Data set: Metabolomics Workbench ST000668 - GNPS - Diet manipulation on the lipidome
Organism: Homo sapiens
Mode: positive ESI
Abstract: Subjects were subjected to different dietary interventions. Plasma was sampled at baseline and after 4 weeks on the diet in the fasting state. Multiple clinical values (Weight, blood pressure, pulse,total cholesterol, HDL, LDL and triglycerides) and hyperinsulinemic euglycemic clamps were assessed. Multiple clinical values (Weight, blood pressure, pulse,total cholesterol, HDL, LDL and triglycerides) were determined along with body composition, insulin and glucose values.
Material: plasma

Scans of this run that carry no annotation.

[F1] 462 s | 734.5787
184.0721 25; 369.3504 2; 439.2030 3; 495.2626 20; 551.3247 25; 593.5488 6; 601.5146 1; 607.3872 35; 663.4465 78; 708.5065 100; 734.5704 99

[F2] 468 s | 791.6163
184.0726 30; 185.0755 2; 186.0768 1; 788.6117 100; 791.6201 36

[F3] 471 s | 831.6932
184.0726 27; 773.6413 6; 799.6616 21; 804.5422 1; 804.5824 4; 804.6453 3; 809.6498 1; 825.6718 100; 831.6901 31

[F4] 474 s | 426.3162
118.9208 8; 172.9534 5; 184.0757 26; 190.9625 17; 198.9679 23; 216.9776 100; 233.0049 6; 239.9948 5; 240.0268 5; 258.0391 20; 259.0229 23; 259.0389 6; 264.2679 61; 300.0876 14

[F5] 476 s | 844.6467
184.0722 5; 626.5788 13; 750.5712 30; 785.5425 1; 786.5946 29; 809.6451 100; 844.6348 16

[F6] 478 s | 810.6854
184.0725 89; 264.2670 15; 612.6017 8; 626.5801 4; 627.5293 3; 627.5832 25; 630.6128 29; 648.6238 4; 750.5681 5; 751.5753 60; 769.6527 5; 787.6629 100; 792.6650 64

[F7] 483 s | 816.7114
184.0735 73; 185.0764 16; 186.0776 9; 603.5302 3; 758.5646 8; 781.6595 2; 798.6797 2; 799.6639 100; 814.0752 2

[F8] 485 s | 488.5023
89.0612 12; 107.0706 19; 165.0899 6; 167.1259 4; 275.2574 5; 289.2673 29; 289.2898 5; 303.2847 12; 359.2005 5; 471.3257 15; 471.4685 33; 471.4836 13; 488.5018 100

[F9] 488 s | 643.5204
149.0236 4; 250.2490 8; 262.2501 54; 264.2685 3; 280.2629 12; 391.2839 4; 436.3334 3; 449.3377 8; 572.5674 3; 584.5705 6; 602.5859 79; 620.5851 6; 620.5999 13; 643.5205 100

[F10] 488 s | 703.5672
184.0725 10; 239.0942 5; 262.2524 17; 280.2635 6; 355.0683 13; 359.0257 17; 429.0890 18; 584.5779 6; 602.5845 43; 620.5912 11; 643.5234 100; 643.5853 11; 684.1985 59; 703.5671 16

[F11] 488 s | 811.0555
184.0720 41; 262.2513 7; 429.0852 4; 602.5821 21; 620.5917 5; 626.5804 48; 627.5862 12; 630.6127 10; 643.5211 40; 684.1991 25; 703.5684 14; 750.5699 100; 751.5762 22; 792.6657 18

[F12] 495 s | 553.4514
147.1176 4; 149.0623 10; 163.1110 11; 419.3507 5; 475.3830 10; 475.4268 7; 531.4781 5; 553.4548 100

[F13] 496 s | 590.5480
59.0626 49; 60.0651 4; 60.0828 3; 200.2366 3; 221.1097 4; 236.2321 3; 250.2496 6; 264.2640 12; 370.3474 3; 419.3603 4; 531.3775 3; 553.4583 100; 576.4038 3; 576.5318 88

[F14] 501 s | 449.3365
59.0628 100; 59.0875 1; 149.0229 93; 167.0327 24; 191.0699 13; 191.0834 4; 209.0804 13; 261.1484 4; 279.1604 15; 301.1452 8; 391.2833 43; 413.2663 67; 436.3391 22; 449.3362 10

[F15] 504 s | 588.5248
59.0625 11; 60.0607 1; 60.0795 1; 161.1307 2; 205.1944 1; 369.3519 13; 477.4150 2; 550.4949 4; 550.6254 100; 588.5303 6

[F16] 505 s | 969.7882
59.0624 2; 184.0723 11; 550.6252 1; 616.5933 3; 630.6109 5; 634.6064 1; 648.6209 2; 763.6024 22; 793.5728 1; 852.6760 100; 969.7767 35

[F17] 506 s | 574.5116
59.0632 27; 59.0806 7; 60.0818 1; 147.0392 13; 165.0554 15; 221.1193 11; 259.1658 31; 529.4589 87; 574.5099 100

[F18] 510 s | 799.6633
149.0245 1; 184.0727 27; 252.2672 4; 264.2675 41; 282.2778 6; 340.3553 1; 391.2827 2; 392.2854 3; 574.5905 3; 586.5884 10; 604.5991 100; 622.6093 17; 781.6584 1; 799.6600 88

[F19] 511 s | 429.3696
137.0958 9; 149.0935 3; 163.1125 18; 165.0924 38; 429.3690 100

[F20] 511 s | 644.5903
165.0896 3; 252.2692 4; 264.2665 28; 282.2754 4; 339.2884 24; 341.3032 30; 367.3348 2; 429.3709 19; 600.6144 3; 605.5450 100; 612.6057 6; 630.6152 59; 640.5861 24; 644.5876 78

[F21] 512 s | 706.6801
59.0623 9; 184.0717 6; 243.2104 1; 295.2244 2; 335.2189 8; 369.3492 57; 579.5268 2; 640.5814 2; 644.5927 5; 663.5681 10; 680.5979 2; 698.6022 34; 703.5583 100; 706.6794 17

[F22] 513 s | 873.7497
184.0722 47; 654.6088 17; 656.6204 6; 778.6021 33; 780.6073 15; 786.6100 2; 815.6927 84; 817.7029 9; 837.6737 100; 838.6755 2; 839.6081 2; 839.6795 84; 841.7098 98; 873.7424 18

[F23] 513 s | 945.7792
59.0626 5; 184.0714 36; 654.6145 11; 656.6138 8; 778.6035 22; 780.6131 9; 815.6914 100; 817.7042 8; 837.6765 64; 839.6786 63; 841.7090 67; 873.6368 5; 873.7429 13; 945.7779 57

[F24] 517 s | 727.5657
359.2173 2; 369.3504 8; 370.3560 1; 670.6071 100; 727.5595 31

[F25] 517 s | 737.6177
59.0626 5; 359.2180 6; 369.3499 7; 370.3548 3; 579.5370 1; 670.6079 100; 727.5581 70; 727.6385 36; 737.6140 28

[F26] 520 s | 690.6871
250.2504 3; 262.2503 29; 264.2672 17; 280.2637 5; 282.2781 3; 600.6025 4; 604.5961 2; 606.6153 4; 612.6037 9; 618.6140 17; 624.6268 5; 630.6150 100; 636.6241 4; 648.6245 26

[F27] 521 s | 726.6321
262.2521 9; 264.2676 6; 369.3493 10; 600.6085 2; 604.6005 2; 606.6094 3; 612.6022 6; 618.6147 11; 624.6261 4; 630.6149 62; 636.6300 4; 648.6240 16; 690.6345 25; 726.6348 100

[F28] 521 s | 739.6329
59.0627 15; 262.2525 1; 369.3489 5; 370.3539 2; 612.6045 1; 618.6137 3; 624.6294 1; 630.6120 20; 648.6252 5; 690.6331 6; 690.6796 1; 726.5491 2; 726.6338 54; 739.6303 100

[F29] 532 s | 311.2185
149.0246 100; 177.0055 25; 177.0422 52; 177.0614 8; 194.0403 8; 195.0143 87; 195.0556 58; 219.0575 58; 219.0910 23; 237.0649 17; 237.0996 13; 237.1308 9; 279.0917 56; 279.1042 9

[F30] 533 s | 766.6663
88.1121 15; 149.0220 2; 184.0728 1; 195.0177 2; 195.0516 2; 219.0569 2; 219.0912 1; 237.0629 2; 279.0934 6; 579.5351 1; 632.6205 3; 737.6149 100; 737.7427 12; 766.6666 35

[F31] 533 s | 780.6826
102.1269 3; 184.0720 3; 219.0576 3; 279.0967 5; 293.2164 1; 632.6411 3; 720.6060 2; 737.6135 100; 737.7469 17; 745.6232 3; 763.6450 1; 766.5786 11; 766.6642 50; 780.6773 6

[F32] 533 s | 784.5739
184.0715 18; 279.0909 4; 575.5085 2; 597.4827 4; 632.6241 5; 650.6273 3; 737.6151 100; 737.7450 11; 766.5744 9; 766.6220 2; 766.6664 46; 780.5451 33; 780.6852 16; 784.5804 56

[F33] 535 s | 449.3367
59.0620 100; 137.0899 4; 149.1052 2; 149.1130 1; 163.1113 2; 165.0907 17; 175.1113 2; 205.1209 3; 219.1346 2; 301.1353 6; 413.2655 69; 429.2392 2; 429.3681 37

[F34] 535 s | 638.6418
137.1335 2; 149.0863 5; 165.0894 24; 175.1057 3; 191.1056 4; 219.1360 4; 266.2816 10; 317.2465 2; 413.2662 100; 429.3094 3; 429.3699 48; 449.3355 6; 620.6362 46; 638.6377 65

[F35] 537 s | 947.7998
59.0625 4; 577.5154 3; 605.4727 2; 631.4874 3; 672.6229 5; 851.7076 8; 852.6834 7; 886.7425 2; 900.7181 4; 904.7188 25; 917.7125 100; 935.7215 50; 935.7922 26; 947.7931 82

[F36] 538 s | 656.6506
252.2681 9; 264.2685 100; 282.2791 16; 368.3872 3; 602.6221 4; 614.6202 11; 632.6320 81; 650.6397 9; 656.6489 13

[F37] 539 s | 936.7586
184.0722 16; 575.5008 8; 599.5000 19; 601.5140 10; 621.4878 4; 709.5517 4; 758.5667 9; 760.5787 12; 810.5967 17; 813.6193 4; 813.6801 61; 854.6988 98; 901.7238 52; 936.7502 100

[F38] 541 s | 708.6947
59.0622 13; 147.1149 2; 161.1310 3; 215.1761 2; 243.2099 2; 301.2148 4; 367.3346 4; 369.3501 100; 632.6281 2; 647.4545 49; 669.5566 24; 690.6187 2; 704.5809 16; 708.6927 43

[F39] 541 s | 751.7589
88.1131 15; 102.1265 16; 369.3492 66; 397.3807 6; 632.6350 7; 647.4554 49; 669.5496 24; 704.5881 10; 708.6262 20; 708.6945 65; 709.3777 42; 710.3829 14; 745.6160 100; 751.7644 38

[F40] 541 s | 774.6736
88.1123 27; 369.3498 45; 647.4550 48; 669.5567 19; 708.6293 17; 708.6929 66; 709.3719 42; 710.3830 24; 745.6192 100; 750.5508 20; 750.6707 25; 751.5596 20; 751.6742 23; 751.7606 53

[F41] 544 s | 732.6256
147.1165 1; 161.1322 1; 184.0727 5; 301.2157 1; 367.3352 1; 369.3505 29; 370.3536 3; 371.3589 1; 669.5597 2; 697.5778 1; 714.6116 4; 715.5858 1; 730.2679 1; 732.6237 100

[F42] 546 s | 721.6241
59.0627 17; 264.2679 5; 278.2833 7; 292.2990 1; 296.2942 1; 369.3502 6; 370.3539 5; 616.6346 1; 628.6354 5; 646.6469 49; 647.5627 1; 664.5986 1; 664.6571 10; 721.6211 100

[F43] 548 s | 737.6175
59.0615 1; 325.2131 3; 343.2227 4; 369.3504 4; 370.3527 1; 634.6433 1; 652.6595 1; 671.5727 4; 685.5496 26; 711.5652 100

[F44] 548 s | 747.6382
59.0626 22; 317.2054 1; 325.2117 2; 343.2240 3; 369.3525 4; 370.3533 2; 634.6447 1; 652.6595 2; 671.5721 4; 685.5497 26; 711.5656 100; 737.5833 28; 737.7432 4; 747.6355 70

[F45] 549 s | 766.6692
88.1131 5; 102.1281 4; 184.0720 31; 185.0755 1; 369.3490 2; 685.5497 4; 711.5657 14; 737.5596 2; 737.6107 3; 747.6377 15; 758.5638 66; 758.6336 7; 760.5784 100; 766.6668 25

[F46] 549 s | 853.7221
184.0725 37; 571.4696 1; 577.5135 1; 597.4866 6; 711.5609 4; 747.6338 5; 758.5666 21; 760.5790 31; 766.5722 4; 766.6709 11; 795.6746 2; 813.6073 5; 813.6810 93; 853.7179 100

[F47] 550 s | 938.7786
575.5017 12; 597.4864 5; 599.4973 5; 601.5159 38; 603.5280 3; 621.4849 6; 623.5002 9; 647.5007 9; 879.7394 40; 882.7473 14; 903.7382 100; 914.7752 12; 917.7171 56; 938.7750 100

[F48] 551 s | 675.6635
360.3512 19; 367.3361 1; 369.3507 3; 640.6255 100; 647.4555 14; 647.5728 13; 658.6360 1; 675.6617 11

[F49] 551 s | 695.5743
147.1161 2; 161.1314 3; 319.2236 3; 327.2304 4; 360.3511 4; 369.3505 74; 580.5317 9; 640.6256 46; 647.4516 3; 647.5770 3; 671.5722 6; 675.6570 3; 688.5713 100; 695.5765 53

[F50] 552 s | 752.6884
88.1134 48; 147.1161 1; 287.2735 1; 303.2314 2; 367.3355 2; 369.3513 89; 671.5722 7; 695.5708 7; 716.6281 9; 723.6376 13; 730.6100 7; 734.5624 4; 734.6421 100; 752.6899 69

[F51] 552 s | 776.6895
88.1134 66; 367.3344 2; 369.3511 33; 671.5736 3; 695.5715 4; 716.6258 5; 723.6411 8; 730.6069 4; 734.5694 2; 734.6425 58; 752.5472 3; 752.6876 62; 752.7648 1; 776.6895 100

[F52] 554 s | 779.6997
367.2221 3; 369.3491 33; 370.3538 30; 640.6235 8; 672.5739 5; 680.6177 19; 687.5651 30; 692.6370 3; 710.6389 18; 711.5677 3; 717.6306 5; 735.5645 30; 735.6431 100; 779.6890 6

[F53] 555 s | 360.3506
57.0729 17; 61.0600 5; 71.0871 3; 105.0324 4; 123.1137 3; 163.0741 15; 300.2986 3; 360.3472 100

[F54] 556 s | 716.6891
59.0625 43; 161.1330 2; 184.0721 7; 243.2116 3; 257.2278 2; 287.2724 3; 367.3352 11; 369.3497 100; 647.5690 15; 664.5993 3; 682.6261 24; 703.5508 29; 703.6917 90; 716.6901 43

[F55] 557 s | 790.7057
102.1283 3; 184.0728 29; 367.3365 2; 369.3491 10; 647.5799 3; 682.6223 4; 703.5511 6; 703.6936 15; 716.6877 10; 745.6114 1; 745.7335 5; 786.5958 100

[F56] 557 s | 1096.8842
369.3501 21; 599.4993 29; 601.5139 5; 603.5310 13; 613.4792 6; 671.5709 10; 706.6082 6; 786.5978 10; 863.7473 6; 869.7191 18; 881.7545 100; 886.7474 10; 916.7849 38; 1096.8810 6

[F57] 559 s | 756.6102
184.0725 5; 287.2720 2; 335.2201 4; 355.2509 8; 369.3505 100; 373.2642 4; 383.3706 3; 579.5381 4; 671.5775 37; 685.5545 4; 696.5835 17; 703.5627 4; 720.5921 50; 756.6011 76

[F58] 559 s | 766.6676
88.1133 11; 102.1284 11; 184.0729 2; 355.2519 2; 369.3505 8; 373.2621 1; 397.3009 1; 671.5718 5; 681.6225 1; 696.5834 5; 720.5913 7; 756.6050 23; 756.6945 1; 766.6731 100

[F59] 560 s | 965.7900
601.5168 5; 602.5205 9; 603.5320 5; 604.5346 8; 627.5287 2; 628.5371 4; 648.5055 2; 720.5931 3; 756.6038 9; 766.5735 7; 766.6722 100; 878.6992 3; 930.7587 33; 965.7951 52

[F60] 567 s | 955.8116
59.0625 4; 285.2199 4; 311.2345 2; 577.5159 10; 601.5158 3; 603.5308 53; 621.4838 3; 623.4992 14; 625.5133 3; 649.5145 6; 905.7534 99; 920.7688 3; 940.7884 58; 955.7995 100

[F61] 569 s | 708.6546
135.1158 1; 147.1165 2; 161.1315 2; 243.2107 1; 277.2147 5; 295.2262 16; 301.2126 1; 305.2466 2; 319.2242 5; 367.3351 7; 369.3513 100; 663.5672 6; 673.5894 17; 687.5652 87

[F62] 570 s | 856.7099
184.0728 16; 750.5522 2; 750.6717 100; 761.4986 1; 774.6694 64; 779.5132 1; 791.5525 1; 856.7111 76

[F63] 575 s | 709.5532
295.2246 4; 296.2300 2; 317.2074 7; 341.2075 3; 368.3366 1; 369.3493 10; 370.3532 13; 664.5710 2; 674.5910 3; 685.5502 100; 709.5536 12

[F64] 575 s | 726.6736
88.1127 4; 277.2150 2; 295.2253 7; 296.2278 3; 341.2086 9; 369.3489 24; 370.3535 29; 481.4232 3; 664.5701 4; 674.5917 6; 685.5485 73; 709.5482 86; 709.6275 100; 726.6657 36

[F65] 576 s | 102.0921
53.0045 1; 58.0675 4; 59.8986 1; 60.0466 100; 60.0829 59; 74.0982 1; 102.0911 31

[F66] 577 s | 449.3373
59.0624 57; 149.0228 21; 167.0334 5; 189.0125 2; 209.0793 2; 279.1612 3; 301.1407 10; 391.2828 20; 411.9472 2; 413.2640 100; 436.3411 14; 449.3364 8

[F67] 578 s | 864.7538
184.0723 11; 413.2648 4; 444.3737 1; 536.4340 8; 551.5039 4; 565.4809 13; 577.5162 11; 591.4925 17; 599.4952 3; 723.4896 2; 782.5654 100; 782.7079 1; 847.7364 4; 864.7582 65

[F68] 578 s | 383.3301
57.0722 5; 81.0681 2; 133.0988 8; 149.1321 8; 157.1028 20; 161.0941 2; 171.1275 9; 183.1126 9; 193.1888 10; 365.1470 25; 365.3137 29; 383.3265 100

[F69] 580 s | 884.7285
519.4374 5; 543.4392 7; 545.4525 6; 573.4856 17; 575.5015 15; 597.4829 5; 599.4998 10; 601.5144 5; 758.5676 19; 780.5454 7; 808.5781 32; 823.6754 7; 840.7020 100; 867.7015 7

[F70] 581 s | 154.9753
113.9556 11; 121.0272 6; 130.1574 100; 131.9613 42; 149.0229 82

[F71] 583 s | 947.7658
267.2099 1; 285.2200 5; 603.5347 3; 605.5477 27; 623.5004 6; 625.5141 6; 787.5946 1; 790.6833 3; 813.6755 7; 866.7120 14; 907.7703 54; 942.7259 4; 942.8062 37; 947.7617 100

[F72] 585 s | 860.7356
520.4407 2; 549.4839 21; 551.5001 4; 573.4863 2; 575.4988 4; 577.5165 3; 601.5139 2; 759.5720 2; 786.5967 5; 795.6403 2; 817.7050 26; 821.6580 100; 843.7004 4; 860.7289 40

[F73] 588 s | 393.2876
57.0717 33; 71.0859 35; 122.0309 15; 149.0243 100; 150.0240 93; 151.0295 57; 167.0316 34; 168.0408 4

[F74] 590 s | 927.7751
59.0626 3; 575.4994 26; 577.5147 9; 578.5181 2; 618.5150 3; 868.7345 5; 869.7172 8; 874.7493 2; 886.6756 2; 886.7425 35; 891.6967 100; 891.7745 10; 891.8821 8; 927.7719 54

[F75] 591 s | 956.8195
537.3995 2; 575.4993 19; 577.5160 7; 578.5220 3; 868.7324 4; 869.7167 4; 874.7036 6; 886.7411 30; 886.8074 2; 891.6968 100; 891.8729 8; 927.6573 3; 927.7701 99; 956.8150 53

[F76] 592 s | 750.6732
88.1124 37; 295.2262 12; 369.3502 77; 370.3529 11; 640.6278 8; 658.6442 15; 663.4510 11; 663.5706 35; 680.6249 20; 685.5479 80; 685.6251 9; 721.4748 18; 721.6182 100; 750.6725 85

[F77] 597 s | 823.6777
263.2366 1; 519.4380 10; 521.4537 22; 523.4699 1; 545.4517 8; 547.4688 11; 549.4845 1; 573.4830 11; 575.4991 7; 601.5161 10; 603.5353 1; 801.6887 2; 818.7183 40; 823.6739 100

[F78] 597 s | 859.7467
59.0628 6; 184.0728 1; 519.4361 2; 521.4559 4; 545.4528 2; 547.4664 3; 573.4854 3; 575.4980 1; 601.5157 3; 818.7161 18; 823.6755 100; 833.5801 2; 833.7254 11; 859.7436 35

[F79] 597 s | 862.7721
521.4522 4; 551.5014 67; 573.4814 3; 575.5003 9; 577.5190 7; 589.4786 4; 601.5123 3; 603.5317 3; 818.7181 16; 823.6744 100; 833.7253 14; 845.7178 11; 859.7439 55; 859.8485 3

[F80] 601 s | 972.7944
561.4892 1; 577.5152 8; 645.4833 1; 871.7335 2; 888.7620 10; 906.7477 10; 949.7222 100; 972.7928 23

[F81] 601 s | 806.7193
130.1591 41; 184.0739 11; 507.4356 11; 509.4488 19; 509.4656 5; 521.4495 8; 522.5325 4; 533.4512 11; 535.4704 16; 547.4708 20; 550.5550 6; 561.4766 16; 589.5101 6; 806.7141 100

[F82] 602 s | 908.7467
184.0720 1; 197.0806 2; 587.4966 1; 831.6538 1; 845.6768 1; 863.6860 10; 875.7014 22; 880.7101 27; 885.5959 1; 885.6660 100; 885.7567 32; 885.8551 1; 890.8335 2; 908.7507 29

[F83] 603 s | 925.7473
337.2724 5; 339.2885 3; 573.4830 4; 575.4996 3; 597.4838 2; 599.4999 40; 601.5156 21; 621.4826 8; 623.4995 23; 625.5146 8; 647.5024 3; 885.7310 2; 903.7369 14; 920.7632 100

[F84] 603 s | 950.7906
88.1133 4; 599.4992 2; 623.4941 1; 629.5480 4; 920.7654 6; 923.7637 1; 925.7183 38; 925.7892 4; 928.7348 7; 928.8233 4; 940.8262 100; 950.7926 22

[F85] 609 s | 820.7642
211.2054 1; 239.2362 1; 263.2365 3; 313.2727 1; 521.4539 53; 523.4685 92; 547.4684 100; 549.4856 46; 575.5000 95; 577.5161 12; 603.5321 10; 785.6942 1; 803.7072 5; 818.1022 3

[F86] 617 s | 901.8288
263.2340 3; 599.4990 40; 600.5030 20; 601.5115 100; 602.5154 59; 603.5234 65; 604.5260 44; 605.5366 6; 606.5399 5; 866.7489 4; 881.7516 8; 884.7637 43; 898.7785 3; 898.8981 4

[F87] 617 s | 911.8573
589.5142 3; 590.5172 5; 599.4969 2; 600.5008 9; 601.5071 19; 602.5122 27; 603.5208 21; 604.5245 20; 605.5364 3; 884.7621 14; 893.8423 10; 894.7578 4; 901.7031 6; 901.7898 100

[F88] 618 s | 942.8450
88.1133 17; 893.8412 1; 901.7869 1; 911.7808 3; 913.7884 24; 939.8157 1; 942.8383 100

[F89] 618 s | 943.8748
88.1133 100; 89.1158 10; 913.7888 17; 940.8240 3

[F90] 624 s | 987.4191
88.1125 6; 561.4820 21; 563.4986 28; 573.4818 3; 575.4975 13; 577.5156 3; 587.4989 16; 589.5117 4; 601.5137 18; 603.5296 4; 842.8220 3; 843.7380 4; 860.7624 100; 987.4135 57

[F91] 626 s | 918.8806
88.1137 6; 589.5154 1; 612.8826 6; 613.8888 100; 614.8929 95; 615.8946 4; 886.7800 6; 906.7565 15
